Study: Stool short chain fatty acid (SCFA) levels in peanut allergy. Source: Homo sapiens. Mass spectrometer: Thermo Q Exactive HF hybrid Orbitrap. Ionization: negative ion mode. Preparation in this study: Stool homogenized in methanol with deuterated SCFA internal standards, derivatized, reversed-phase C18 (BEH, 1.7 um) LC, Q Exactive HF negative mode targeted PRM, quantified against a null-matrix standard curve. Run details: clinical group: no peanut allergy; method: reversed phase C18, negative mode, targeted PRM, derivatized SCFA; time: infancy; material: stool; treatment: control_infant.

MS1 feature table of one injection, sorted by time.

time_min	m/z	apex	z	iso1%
8.76	171.0655	5.8e3	-	-
8.76	209.9185	5.7e3	-	-
8.77	225.9154	8.0e3	-	-
8.77	183.0052	6.7e3	-	-
8.77	184.8947	6.4e3	-	-
8.77	409.0506	6.0e3	-	-
8.77	314.8741	6.6e3	-	-
8.77	377.0443	6.3e3	-	-
8.77	403.0217	5.8e3	-	-
8.78	298.8874	6.9e3	-	-
8.78	367.0400	6.6e3	-	-
8.78	227.9665	6.4e3	-	-
8.78	154.9178	5.7e3	-	-
8.78	226.9000	5.9e3	-	-
8.78	190.9931	2.4e4	-	-
8.78	230.9087	6.5e3	-	-
8.78	429.8598	6.4e3	-	-
8.78	182.9766	6.2e3	-	-
8.79	297.0167	7.7e3	-	-
8.79	212.9104	7.3e3	-	-
8.79	292.0108	5.7e3	-	-
8.79	188.9325	8.5e3	-	-
8.79	222.9107	7.6e3	-	-
8.79	370.8865	6.4e3	-	-
8.79	380.9994	6.2e3	-	-
8.79	245.0044	5.8e3	-	-
8.80	471.2424	3.0e4	1	26
8.80	217.0290	8.6e3	-	-
8.80	322.8869	7.9e3	-	-
8.80	443.0163	6.5e3	-	-
8.80	260.9804	6.3e3	-	-
8.80	365.7713	2.7e4	-	-
8.80	278.9900	7.8e3	-	-
8.80	256.8463	7.3e3	-	-
8.80	352.8722	6.1e3	-	-
8.81	367.7688	8.5e3	-	-
8.81	259.8560	7.2e3	-	-
8.81	233.9663	6.1e3	-	-
8.81	491.0728	9.6e3	-	-
8.81	228.9634	6.9e3	-	-
8.81	283.0576	6.1e3	-	-
8.81	185.0271	5.9e3	-	-
8.81	301.9183	1.5e4	-	-
8.81	272.9967	8.0e3	-	-
8.81	317.0429	7.8e3	-	-
8.81	225.9155	6.7e3	-	-
8.81	424.8184	6.4e3	-	-
8.82	461.1067	2.4e4	-	-
8.82	182.8993	1.7e4	-	-
8.82	306.9822	1.6e4	-	-
8.82	183.0066	7.5e3	-	-
8.82	161.8932	6.4e3	-	-
8.82	201.0539	6.4e3	-	-
8.83	385.0307	7.3e3	-	-
8.83	192.8898	7.1e3	-	-
8.83	253.1082	7.0e3	-	-
8.83	405.0003	5.9e3	-	-
8.83	162.9982	5.6e3	-	-
8.83	194.0565	7.2e3	-	-
8.83	222.0881	6.2e3	-	-
8.84	472.1589	1.1e4	-	-
8.84	207.9839	7.3e3	-	-
8.84	265.0306	1.0e4	-	-
8.84	333.8982	7.4e3	-	-
8.84	271.0411	6.5e3	-	-
8.85	324.8588	8.9e3	-	-
8.85	249.0155	7.6e3	-	-
8.85	488.8288	5.8e3	-	-
8.85	217.0290	6.4e3	-	-
8.85	183.0054	5.8e3	-	-
8.85	226.9004	6.6e3	-	-
8.85	477.0381	6.4e3	-	-
8.85	299.0323	6.2e3	-	-
8.85	209.9186	5.8e3	-	-
8.85	222.8989	5.6e3	-	-
8.86	261.0993	9.3e3	-	-
8.86	252.9940	6.8e3	-	-
8.86	377.0080	6.1e3	-	-
8.86	188.9325	6.1e3	-	-
8.87	307.1049	9.3e3	-	-
8.87	282.9778	7.2e3	-	-
8.87	269.0254	6.8e3	-	-
8.87	286.9123	6.1e3	-	-
8.87	333.0544	6.0e3	-	-
8.87	293.8849	1.5e4	-	-
8.87	229.9937	1.0e4	-	-
8.87	228.9083	7.0e3	-	-
8.87	318.8749	6.2e3	-	-
8.88	327.0475	6.7e3	-	-
8.88	242.8745	5.8e3	-	-
8.88	256.8463	9.1e3	-	-
8.89	322.1409	2.4e4	-	-
8.89	174.9136	8.1e3	-	-
8.89	347.0136	7.9e3	-	-
8.89	214.0482	5.7e3	-	-
8.89	409.0507	5.9e3	-	-
8.90	159.1018	9.3e3	-	-
8.90	183.0063	7.4e3	-	-
8.91	312.9729	1.2e4	-	-
8.91	342.8249	7.2e3	-	-
8.91	374.0139	7.2e3	-	-
8.91	287.0123	6.1e3	-	-
8.92	170.9866	1.7e4	-	-
8.92	350.8585	1.1e4	-	-
8.92	150.9459	8.4e3	-	-
8.92	184.8950	7.2e3	-	-
8.92	188.9325	6.6e3	-	-
8.92	437.0984	1.0e4	-	-
8.92	382.0896	8.4e3	-	-
8.92	343.0023	7.0e3	-	-
8.92	314.8741	6.1e3	-	-
8.92	312.9917	5.9e3	-	-
8.92	199.9208	2.3e4	-	-
8.92	235.9901	2.2e4	-	-
8.92	324.1726	8.9e3	-	-
8.92	292.0109	8.9e3	-	-
8.93	375.0288	7.1e3	-	-
8.94	333.0544	7.4e3	-	-
8.94	171.0655	5.8e3	-	-
8.94	155.0116	5.7e3	-	-
8.94	343.9062	7.4e3	-	-
8.95	305.0069	2.3e4	-	-
8.95	164.9280	1.0e4	-	-
8.95	329.0431	7.7e3	-	-
8.95	333.9382	7.7e3	-	-
8.95	259.9338	7.2e3	-	-
8.95	236.7586	7.2e3	-	-
8.95	229.9370	6.3e3	-	-
8.95	365.0032	1.1e4	-	-
8.95	249.9638	7.3e3	-	-
8.95	237.1106	1.2e4	-	-
8.95	317.0429	7.7e3	-	-
8.95	253.1082	7.1e3	-	-
8.95	418.9965	6.5e3	-	-
8.96	362.9411	6.8e3	-	-
8.96	339.9086	6.7e3	-	-
8.96	259.8560	6.6e3	-	-
8.96	302.0914	1.7e4	-	-
8.96	174.9971	1.1e4	-	-
8.96	329.1104	1.0e4	-	-
8.96	222.9107	6.6e3	-	-
8.97	334.1023	1.5e4	-	-
8.97	344.1444	1.0e4	-	-
8.97	207.8773	6.6e3	-	-
8.97	380.9991	6.4e3	-	-
8.97	235.8615	2.1e4	-	-
8.97	411.1849	1.3e4	-	-
8.97	185.0061	6.8e3	-	-
8.97	200.9190	6.8e3	-	-
8.97	429.8598	6.5e3	-	-
8.98	201.0539	5.7e3	-	-
8.98	262.8512	9.0e3	-	-
8.98	495.0288	7.8e3	-	-
8.98	181.0088	7.4e3	-	-
8.98	164.9961	6.9e3	-	-
8.98	158.8922	6.7e3	-	-
8.98	228.9634	6.7e3	-	-
8.99	228.9084	7.2e3	-	-
8.99	324.8589	6.0e3	-	-
8.99	248.0799	5.9e3	-	-
8.99	466.9974	5.8e3	-	-
8.99	204.9889	7.8e3	-	-
9.00	341.1256	2.0e4	-	-
9.00	469.2809	1.0e4	-	-
9.00	355.0034	9.4e3	-	-
9.00	186.9982	7.7e3	-	-
9.00	425.0259	7.6e3	-	-
9.00	185.0271	6.2e3	-	-
9.00	403.8786	5.6e3	-	-
9.00	227.9666	6.4e3	-	-
9.00	268.0763	1.1e4	-	-
9.00	325.9012	6.9e3	-	-
9.00	286.9124	6.8e3	-	-
9.00	424.8185	6.5e3	-	-
9.00	343.9061	5.6e3	-	-
9.01	367.0399	7.6e3	-	-
9.01	342.8249	6.6e3	-	-
9.01	220.9840	5.9e3	-	-
9.01	242.8745	5.8e3	-	-
9.01	271.0411	7.0e3	-	-
9.01	202.9968	6.5e3	-	-
9.01	161.8932	6.0e3	-	-
9.02	263.0149	9.4e3	-	-
9.02	443.0163	7.1e3	-	-
9.02	207.9840	7.0e3	-	-
9.02	187.8729	6.9e3	-	-
9.02	192.8898	5.7e3	-	-
9.02	294.9987	7.8e3	-	-
9.02	219.9497	7.6e3	-	-
9.02	274.9925	6.9e3	-	-
9.02	164.8947	6.6e3	-	-
9.02	207.0246	6.6e3	-	-
9.02	279.0462	5.9e3	-	-
9.03	431.0160	1.6e4	-	-
9.03	187.9412	7.7e3	-	-
9.03	252.9941	7.5e3	-	-
9.03	201.1128	6.3e3	-	-
9.03	190.9931	2.7e4	-	-
9.03	418.9966	6.4e3	-	-
9.04	337.1871	1.1e4	-	-
9.04	327.9920	8.6e3	-	-
9.04	324.0170	7.0e3	-	-
9.04	333.0544	6.6e3	-	-
9.04	272.9806	5.8e3	-	-
9.04	278.9902	5.7e3	-	-
9.04	309.0144	6.3e3	-	-
9.04	181.0094	6.3e3	-	-
9.05	347.2440	2.7e4	-	-
9.05	170.9866	1.9e4	-	-
9.05	235.8626	2.1e4	-	-
9.06	261.0165	1.9e4	-	-
9.06	294.0101	1.2e4	-	-
9.06	317.0225	1.1e4	-	-
9.06	433.8715	8.2e3	-	-
9.06	349.0303	7.5e3	-	-
9.06	275.9061	6.7e3	-	-
9.06	259.0205	6.5e3	-	-
9.06	403.8785	6.1e3	-	-
9.06	355.0035	7.4e3	-	-
9.06	370.9951	6.6e3	-	-
9.07	257.0018	1.1e4	-	-
9.07	245.0046	9.3e3	-	-
9.07	234.9834	7.3e3	-	-
9.07	466.9974	6.8e3	-	-
9.07	429.8597	6.1e3	-	-
9.07	173.0811	6.0e3	-	-
9.07	401.1216	2.3e4	-	-
9.07	286.9761	6.8e3	-	-
9.07	399.0266	6.6e3	-	-
9.08	159.1017	6.5e3	-	-
9.08	375.0287	6.5e3	-	-
9.08	405.0004	6.0e3	-	-
9.08	208.9839	1.8e4	-	-
9.08	425.0257	7.1e3	-	-
9.08	224.9211	6.9e3	-	-
9.08	226.9177	6.7e3	-	-
9.08	333.0543	6.5e3	-	-
9.08	249.9636	6.3e3	-	-
9.09	248.0042	1.2e4	-	-
9.09	251.0925	5.6e3	-	-
9.09	215.0132	8.1e3	-	-
9.09	201.9319	7.5e3	-	-
9.09	259.9337	6.6e3	-	-
9.09	395.0149	6.6e3	-	-
9.09	171.0655	6.2e3	-	-
9.10	253.1081	2.6e4	-	-
9.10	294.9986	9.2e3	-	-
9.10	159.9810	8.8e3	-	-
9.10	247.9236	8.3e3	-	-
9.10	243.9468	8.2e3	-	-
9.10	307.8906	7.8e3	-	-
9.10	330.8993	7.6e3	-	-
9.10	287.0122	7.1e3	-	-
9.10	288.9955	6.5e3	-	-
9.10	235.8602	1.8e4	-	-
9.10	246.1576	1.0e4	-	-
9.10	291.1662	1.0e4	-	-
9.10	249.0190	6.5e3	-	-
9.10	275.9061	6.2e3	-	-
9.11	308.1564	2.2e4	-	-
9.11	283.1344	1.4e4	-	-
9.11	322.8869	7.8e3	-	-
9.11	333.8983	7.1e3	-	-
9.11	242.8745	6.7e3	-	-
9.11	217.0290	6.3e3	-	-
9.11	195.0055	8.1e3	-	-
9.11	225.9155	7.0e3	-	-
9.11	343.9061	5.6e3	-	-
9.11	161.8932	7.4e3	-	-
9.11	324.0170	7.3e3	-	-
9.11	377.0244	7.3e3	-	-
9.11	441.0205	6.9e3	-	-
9.11	307.8751	6.0e3	-	-
9.12	243.1478	9.5e3	-	-
9.12	342.0513	9.3e3	-	-
9.12	248.0798	7.7e3	-	-
9.12	220.9840	6.7e3	-	-
9.12	405.0005	6.5e3	-	-
9.12	266.1147	8.5e3	-	-
9.13	311.0162	9.3e3	-	-
9.13	339.0281	8.8e3	-	-
9.13	232.9443	7.4e3	-	-
9.13	495.0289	6.7e3	-	-
9.13	162.0188	1.6e4	-	-
9.13	168.8354	1.2e4	-	-
9.13	324.1757	8.9e3	-	-
9.13	242.0136	7.5e3	-	-
9.13	221.9025	7.4e3	-	-
9.13	164.9961	7.2e3	-	-
9.13	200.9190	6.8e3	-	-
9.13	467.2360	6.8e3	-	-
9.13	199.0018	6.5e3	-	-
9.14	465.2390	2.4e4	-	-
9.14	173.8284	2.3e4	-	-
9.14	170.8324	1.8e4	-	-
9.14	263.0118	1.7e4	-	-
9.14	309.0143	7.4e3	-	-
9.14	470.2759	1.1e4	-	-
9.14	219.8451	1.1e4	-	-
9.14	415.1374	8.8e3	-	-
9.14	249.0154	8.1e3	-	-
9.15	405.2648	2.6e4	-	-
9.15	292.0108	9.2e3	-	-
9.15	162.9979	6.5e3	-	-
9.15	243.9468	1.2e4	-	-
9.15	207.8774	6.8e3	-	-
9.15	230.9087	6.7e3	-	-
9.16	237.1010	2.6e4	-	-
9.16	285.0367	1.1e4	-	-
9.16	174.9139	9.5e3	-	-
9.16	377.0242	8.7e3	-	-
9.16	408.2241	8.0e3	-	-
9.16	256.8463	5.9e3	-	-
9.17	334.9925	1.7e4	-	-
9.17	339.1999	1.7e4	-	-
9.17	164.9280	1.4e4	-	-
9.17	230.9888	1.3e4	-	-
9.17	174.9976	1.2e4	-	-
9.17	304.9171	9.9e3	-	-
9.17	196.9464	9.4e3	-	-
9.17	317.8304	7.7e3	-	-
9.17	346.9973	6.5e3	-	-
9.17	463.0225	1.3e4	-	-
9.17	433.0120	1.2e4	-	-
9.17	318.9822	1.1e4	-	-
9.17	282.1096	2.1e4	-	-
9.17	170.9867	1.4e4	-	-
9.17	365.0039	9.2e3	-	-
9.17	322.9974	8.7e3	-	-
9.17	333.0545	7.5e3	-	-
9.18	339.1098	1.6e4	-	-
9.18	152.0343	1.0e4	-	-
9.18	156.8939	1.0e4	-	-
9.18	234.7612	3.3e4	-	-
9.18	160.9346	1.8e4	-	-
9.18	295.0211	8.4e3	-	-
9.18	159.9810	7.5e3	-	-
9.18	224.9211	7.4e3	-	-
9.19	234.9998	1.5e4	-	-
9.19	363.0085	1.2e4	-	-
9.19	403.0214	1.2e4	-	-
9.19	296.8903	1.2e4	-	-
9.19	166.9070	9.6e3	-	-
9.19	288.9955	8.8e3	-	-
9.19	409.0142	7.0e3	-	-
9.20	354.9836	2.0e4	-	-
9.20	298.9962	1.9e4	-	-
9.20	315.0072	1.7e4	-	-
9.20	367.0196	1.6e4	-	-
9.20	219.0447	1.6e4	-	-
9.20	386.9899	1.6e4	-	-
9.20	312.9730	1.4e4	-	-
9.20	174.9980	9.7e3	-	-
9.20	399.0098	2.3e4	-	-
9.20	417.0005	1.9e4	-	-
9.20	286.9082	1.8e4	-	-
9.20	362.8757	1.5e4	-	-
9.20	267.0063	1.5e4	-	-
9.20	411.0100	1.2e4	-	-
9.20	317.0429	1.2e4	-	-
9.20	353.0242	2.5e4	-	-
9.20	356.9992	2.3e4	-	-
9.20	379.0399	1.6e4	-	-
9.20	345.0380	1.2e4	-	-
9.21	423.1662	2.9e4	-	-
9.22	459.0739	3.0e4	-	-
9.22	320.9975	2.9e4	-	-
9.22	452.9230	2.6e4	-	-
9.22	381.0193	2.6e4	-	-
9.22	202.9932	1.7e4	-	-
9.23	359.1411	3.2e4	-	-
9.23	347.0332	3.1e4	-	-
9.23	309.1540	3.0e4	-	-
9.23	191.9456	2.8e4	-	-
9.23	233.0041	2.7e4	-	-
9.23	173.0024	2.7e4	-	-
9.23	235.0199	2.4e4	-	-
9.23	334.9973	2.4e4	-	-
9.23	223.9016	2.0e4	-	-
9.23	165.0184	1.9e4	-	-
9.24	285.0166	3.1e4	-	-
9.24	269.0418	3.0e4	-	-
9.24	347.0542	2.8e4	-	-
9.24	235.9908	2.7e4	-	-
9.24	353.0880	2.6e4	-	-
9.24	449.0066	2.4e4	-	-
9.24	339.0529	2.2e4	-	-
9.24	207.0045	2.2e4	-	-
9.24	455.1723	2.7e4	-	-
9.24	321.1765	2.7e4	-	-
9.24	358.1473	2.6e4	-	-
9.24	235.8613	2.5e4	-	-
9.24	151.0391	2.4e4	-	-
9.24	348.9929	2.4e4	-	-
9.24	433.0116	1.9e4	-	-
9.25	206.9722	2.7e4	-	-
9.25	216.8534	2.4e4	-	-
9.27	369.0190	3.1e4	-	-
9.27	349.0131	3.1e4	-	-
9.27	238.9945	3.1e4	-	-
